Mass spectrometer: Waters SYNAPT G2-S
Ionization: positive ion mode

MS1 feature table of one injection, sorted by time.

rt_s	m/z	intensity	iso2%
1187	483.1767	7.6e2	-
1187	753.2383	7.4e2	-
1187	239.1477	6.6e2	-
1187	210.1798	6.4e2	-
1187	338.6878	6.2e2	-
1187	389.3954	5.9e2	-
1187	351.0985	5.8e2	-
1187	457.2718	5.4e2	-
1187	841.6742	5.4e2	-
1187	153.0914	5.3e2	-
1187	745.5425	5.2e2	-
1187	193.1696	5.1e2	-
1187	335.3407	4.3e2	-
1187	252.1709	4.2e2	-
1187	118.0659	3.9e2	-
1190	468.5813	6.2e2	-
1190	181.1339	4.4e2	-
1190	703.5027	4.4e2	-
1190	790.5925	4.1e2	-
1190	495.5992	3.7e2	-
1190	214.1554	3.4e2	-
1190	591.3882	3.1e2	-
1195	723.5090	1.6e3	-
1195	707.1224	1.3e3	-
1195	343.2978	1.0e3	-
1195	170.1375	8.7e2	-
1195	246.7845	7.7e2	-
1195	509.3621	5.3e2	-
1195	264.1956	3.7e2	-
1195	456.6017	3.4e2	-
1195	630.3151	2.6e2	-
1199	409.2837	9.7e2	-
1199	427.3892	7.0e2	-
1199	371.1047	5.6e2	-
1199	328.2082	5.2e2	-
1203	614.1703	7.8e2	-
1203	577.3730	7.6e2	-
1203	696.6510	7.1e2	-
1203	452.6078	6.8e2	-
1203	262.7577	6.1e2	-
1203	395.1671	5.8e2	-
1203	252.2066	5.4e2	-
1203	584.4711	5.3e2	-
1203	374.3346	4.6e2	-
1203	734.5335	4.5e2	-
1203	774.5922	3.8e2	-
1203	615.1840	3.2e2	-
1207	841.6644	5.4e2	-
1207	564.6053	4.4e2	-
1207	359.2388	4.2e2	-
1207	784.4897	3.9e2	-
1207	355.2201	3.6e2	-
1207	379.1956	3.5e2	-
1207	479.2754	3.2e2	-
1207	789.6051	3.2e2	-
1211	706.1350	1.4e3	-
1211	318.7190	6.9e2	-
1211	230.1519	5.5e2	-
1211	709.4474	5.2e2	-
1211	158.1291	5.0e2	-
1211	753.4833	4.2e2	-
1211	270.2184	3.7e2	-
1211	849.4439	3.6e2	-
1215	322.7132	7.5e2	-
1215	708.1299	7.4e2	-
1215	366.1597	6.5e2	-
1215	213.8473	5.7e2	-
1215	628.4954	4.4e2	-
1215	479.6248	4.4e2	-
1219	416.0382	6.8e2	-
1219	401.2658	5.6e2	-
1219	459.2758	5.1e2	-
1219	685.4298	5.1e2	-
1219	831.6691	5.1e2	-
1219	366.1643	4.9e2	-
1219	244.7874	4.9e2	-
1219	747.5440	4.7e2	-
1219	233.1638	3.3e2	-
1224	541.2567	1.2e3	-
1224	170.1302	1.0e3	-
1224	631.1125	9.5e2	-
1224	129.1033	9.0e2	-
1224	252.1709	7.3e2	-
1224	549.4848	6.2e2	-
1224	561.3806	4.9e2	-
1224	437.2066	4.7e2	-
1224	382.2525	4.7e2	-
1224	803.6353	4.6e2	-
1224	363.3129	3.8e2	-
1227	111.0923	1.3e3	-
1227	336.6905	8.3e2	-
1227	787.5917	8.3e2	-
1227	454.6040	6.6e2	-
1227	393.2097	6.5e2	-
1227	465.3476	5.9e2	-
1227	349.3258	5.2e2	-
1227	816.6557	4.5e2	-
1227	717.5198	3.7e2	-
1227	162.8996	3.5e2	-
1227	841.6771	3.3e2	-
1232	761.3860	7.0e2	-
1232	717.3616	6.4e2	-
1232	516.5396	6.1e2	-
1232	269.2663	5.2e2	-
1232	839.6373	4.5e2	-
1232	503.3017	4.2e2	-
1232	431.3885	3.2e2	-
1236	836.2418	2.1e3	-
1236	347.1793	1.3e3	-
1236	144.1024	1.2e3	-
1236	707.1215	8.5e2	-
1236	246.1814	6.9e2	-
1236	786.5917	6.1e2	-
1236	810.7501	5.3e2	-
1236	402.4103	4.5e2	-
1236	174.0898	3.9e2	-
1239	483.1801	6.7e2	-
1239	334.6928	6.0e2	-
1239	457.3019	5.7e2	-
1239	260.7608	5.7e2	-
1239	523.6043	5.3e2	-
1239	655.3833	4.4e2	-
1239	571.2714	3.8e2	-
1239	289.7774	3.8e2	-
1239	824.7735	3.8e2	-
1244	723.5210	1.1e3	-
1244	585.2848	1.0e3	-
1244	608.3935	7.0e2	-
1244	621.3919	6.8e2	-
1244	737.4860	3.7e2	-
1248	503.3316	6.2e2	-
1248	611.3554	5.7e2	-
1248	318.2784	5.5e2	-
1248	679.4347	5.0e2	-
1248	188.1276	4.5e2	-
1248	666.6007	4.4e2	-
1248	621.3628	4.1e2	-
1252	497.5978	5.9e2	-
1252	570.5898	4.3e2	-
1252	655.3760	4.0e2	-
1252	644.4558	3.9e2	-
1252	501.1493	3.2e2	-
1252	531.3637	2.8e2	-
1256	266.1965	8.3e2	-
1256	665.4237	7.1e2	-
1256	761.3954	6.4e2	-
1256	128.1192	4.5e2	-
1261	104.1076	2.4e3	-
1261	723.5088	1.1e3	-
1261	439.1941	9.6e2	-
1261	410.1856	7.4e2	-
1261	311.2005	4.6e2	-
1261	705.4998	4.4e2	-
1261	287.7793	3.4e2	-
1264	750.5586	6.7e2	-
1264	818.6569	4.9e2	-
1264	745.5437	4.3e2	-
1268	701.4169	8.9e2	-
1268	399.3574	5.0e2	-
1268	848.7642	4.5e2	-
1268	327.0791	4.4e2	-
1268	213.2394	3.8e2	-
1268	615.1765	3.6e2	-
1273	668.6101	7.7e2	-
1273	509.3617	5.7e2	-
1273	696.6420	5.6e2	-
1273	709.4498	5.5e2	-
1273	325.3281	5.4e2	-
1273	677.4600	4.7e2	-
1273	270.3153	4.6e2	-
1273	706.4978	3.9e2	-
1276	221.1149	6.5e2	-
1276	649.4335	6.4e2	-
1276	244.7878	4.9e2	-
1276	365.2763	4.7e2	-
1276	459.2851	4.5e2	-
1276	641.5889	3.2e2	-
1281	489.3168	1.1e3	-
1281	845.7075	9.2e2	-
1281	761.3896	7.0e2	-
1281	238.1804	4.4e2	-
1281	723.4634	3.6e2	-
1281	693.1792	3.4e2	-
1281	590.4170	3.4e2	-
1285	322.7141	7.1e2	-
1285	290.2082	6.1e2	-
1285	745.5541	5.1e2	-
1285	354.2846	4.7e2	-
1285	762.5655	4.6e2	-
1285	326.9661	4.5e2	-
1285	485.3536	4.2e2	-
1285	824.5585	3.3e2	-
1289	706.1369	1.3e3	-
1289	693.4554	7.4e2	-
1289	561.3694	7.3e2	-
1289	702.4160	6.8e2	-
1289	479.2782	6.5e2	-
1289	717.5120	5.2e2	-
1289	822.7532	5.2e2	-
1289	457.2705	4.8e2	-
1289	575.4943	4.2e2	-
1289	505.1043	4.1e2	-
1289	177.1280	3.8e2	-
1289	456.6019	3.2e2	-
1293	664.4508	1.6e3	-
1293	787.5999	8.4e2	-
1293	591.3858	7.6e2	-
1293	703.4173	5.9e2	-
1293	567.3280	5.5e2	-
1293	570.5954	5.4e2	-
1293	359.2420	5.3e2	-
1293	270.2159	4.0e2	-
1296	761.5858	7.9e2	-
1296	786.5936	6.9e2	-
1296	732.5420	6.5e2	-
1296	775.6032	6.5e2	-
1296	262.7591	6.2e2	-
1296	811.5949	6.0e2	-
1296	402.4089	4.8e2	-
1296	734.5412	3.8e2	-
1301	837.2421	6.4e2	-
1301	483.2239	4.6e2	-
1301	211.1803	4.5e2	-
1301	533.3521	4.5e2	-
1301	103.9561	4.3e2	-
1301	787.5859	3.8e2	-
1301	495.6004	3.6e2	-
1301	135.1205	3.5e2	-
1305	688.1894	1.3e3	-
1305	237.1624	7.7e2	-
1305	745.5443	7.0e2	-
1305	753.4703	6.1e2	-
1305	225.1975	4.4e2	-
1305	805.4185	4.4e2	-
1305	116.8913	4.4e2	-
1305	366.1546	4.2e2	-
1305	437.2339	4.0e2	-
1305	389.2491	3.7e2	-
1310	789.6295	9.8e2	-
1310	813.6181	7.1e2	-
1310	832.6818	7.0e2	-
1310	410.1864	6.8e2	-
1310	430.0875	5.7e2	-
1310	329.1959	5.0e2	-
1310	837.6079	4.2e2	-
1310	849.4506	4.0e2	-
1310	773.6072	3.8e2	-
1310	749.5253	3.5e2	-
1313	349.3290	6.6e2	-
1313	839.6331	5.9e2	-
1313	773.5863	5.7e2	-
1313	600.4672	5.4e2	-
1313	144.9281	5.3e2	-
1313	759.5679	5.3e2	-
1313	750.5200	5.2e2	-
1313	407.3357	4.1e2	-
1318	685.4385	8.8e2	-
1318	723.5040	8.6e2	-
1318	489.3194	8.6e2	-
1318	830.6610	6.7e2	-
1318	547.3571	5.7e2	-
1318	810.7508	5.6e2	-
1318	747.5523	5.3e2	-
1318	260.7605	5.3e2	-
1318	740.4633	4.3e2	-
1318	694.6307	4.2e2	-
1318	792.6819	3.8e2	-
1318	681.4872	3.7e2	-
1318	301.0756	3.5e2	-
1318	365.1350	3.4e2	-
1322	837.2325	7.8e2	-
1322	788.6194	5.6e2	-
1322	790.5899	5.1e2	-
1322	803.6326	5.0e2	-
1322	193.1710	4.8e2	-
1322	591.3523	4.7e2	-
1322	776.5780	4.2e2	-
1322	584.4697	3.2e2	-
1325	483.2183	6.8e2	-
1325	527.2452	6.0e2	-
1325	556.4420	5.9e2	-
1325	367.1580	4.9e2	-
1325	345.1403	4.7e2	-
1325	796.7367	4.7e2	-
1325	251.0469	4.3e2	-
1325	299.1615	4.0e2	-
1330	815.6368	1.3e3	-
1330	516.5390	5.8e2	-
1330	693.4469	5.0e2	-
1330	239.1498	4.9e2	-
1330	274.1698	3.9e2	-
1334	831.6935	6.9e2	-
1334	831.6404	4.4e2	-
1334	813.6444	4.4e2	-
1338	369.4288	7.0e2	-
1338	405.2243	6.5e2	-
1338	789.6149	5.8e2	-
1338	509.3564	5.7e2	-
1338	839.6508	4.4e2	-
1338	840.6446	4.2e2	-
1338	709.1290	3.7e2	-
1342	752.2257	1.2e3	-
1342	843.6918	1.1e3	-
1342	782.1560	6.6e2	-
1342	473.3216	6.5e2	-
1342	367.1530	6.2e2	-
1342	318.2784	5.6e2	-
1342	523.4705	5.2e2	-
1342	842.6509	5.1e2	-
1342	748.5484	5.0e2	-
1342	719.5237	4.8e2	-
1342	240.9875	4.3e2	-
1342	805.6528	3.6e2	-
1342	750.5428	3.5e2	-
1342	373.2169	3.3e2	-
1342	674.3430	2.9e2	-
1347	844.6900	1.0e3	-
1347	577.3699	8.5e2	-
1347	230.1517	7.4e2	-
1347	685.4474	5.6e2	-
1347	629.3232	4.3e2	-
1347	790.6402	3.5e2	-
1350	841.6640	1.4e3	-
1350	664.4629	1.2e3	-
1350	489.3157	9.2e2	-
1350	846.7062	8.9e2	-
1350	207.1859	5.9e2	-
1350	102.9688	4.8e2	-
1350	470.5776	4.2e2	-
1350	775.5790	3.6e2	-
1354	120.1024	7.4e2	-
1354	591.3815	6.4e2	-
1354	459.3083	6.3e2	-
1354	734.5299	6.2e2	-
1354	717.5202	5.6e2	-
1354	539.1614	5.2e2	-
1359	614.1744	9.1e2	-
1359	822.7544	7.4e2	-
1359	523.6019	6.1e2	-
1359	789.5974	5.0e2	-
1359	359.2395	4.6e2	-
1362	845.6789	1.3e3	-
1362	129.1392	7.8e2	-
1362	685.4326	6.4e2	-
1362	733.5392	6.0e2	-
1362	367.1571	5.7e2	-
1362	706.4958	5.3e2	-
1362	661.4661	5.1e2	-
1362	379.1937	4.9e2	-
1362	372.6585	4.6e2	-
1362	691.4924	4.1e2	-
1362	534.3500	3.7e2	-
1362	585.3564	3.3e2	-
1367	831.6722	1.4e3	-
1367	689.1992	8.5e2	-
1367	746.5525	6.5e2	-
1367	783.1499	5.5e2	-
1367	431.3910	5.3e2	-
1367	415.2550	5.0e2	-
1367	586.2891	5.0e2	-
1367	577.5185	4.9e2	-
1367	357.2415	4.7e2	-
1367	808.7301	4.4e2	-
1367	765.5142	4.1e2	-
1367	452.6058	3.8e2	-
1367	335.1639	3.7e2	-
1371	437.3112	1.1e3	-
1371	787.6149	7.6e2	-
1371	262.1771	7.4e2	-
1371	649.4262	7.2e2	-
1371	429.0812	5.2e2	-
1371	679.4412	5.1e2	-
1371	244.7866	4.4e2	-
1376	723.5137	1.2e3	-
1376	503.3322	7.9e2	-
1376	533.3373	6.7e2	-
1376	410.2837	5.0e2	-
1376	250.1901	4.9e2	-
1376	411.1828	4.4e2	-
1376	666.6050	4.3e2	-
1376	358.6805	3.5e2	-
1379	591.3886	5.9e2	-
1379	116.8919	5.1e2	-
1379	380.2950	4.8e2	-
1379	505.1042	4.6e2	-
1379	292.1894	4.5e2	-
1379	340.3928	4.5e2	-
1379	617.4370	4.5e2	-
1379	842.6812	4.3e2	-
1379	212.1634	4.3e2	-
1383	786.5959	9.1e2	-
1383	818.6650	8.1e2	-
1383	835.5873	7.9e2	-
1383	605.3992	6.1e2	-
1383	101.9505	5.7e2	-
1383	762.5605	5.3e2	-
1387	837.6007	7.8e2	-
1387	537.4856	6.6e2	-
1387	818.6777	6.3e2	-
1387	280.1915	5.1e2	-
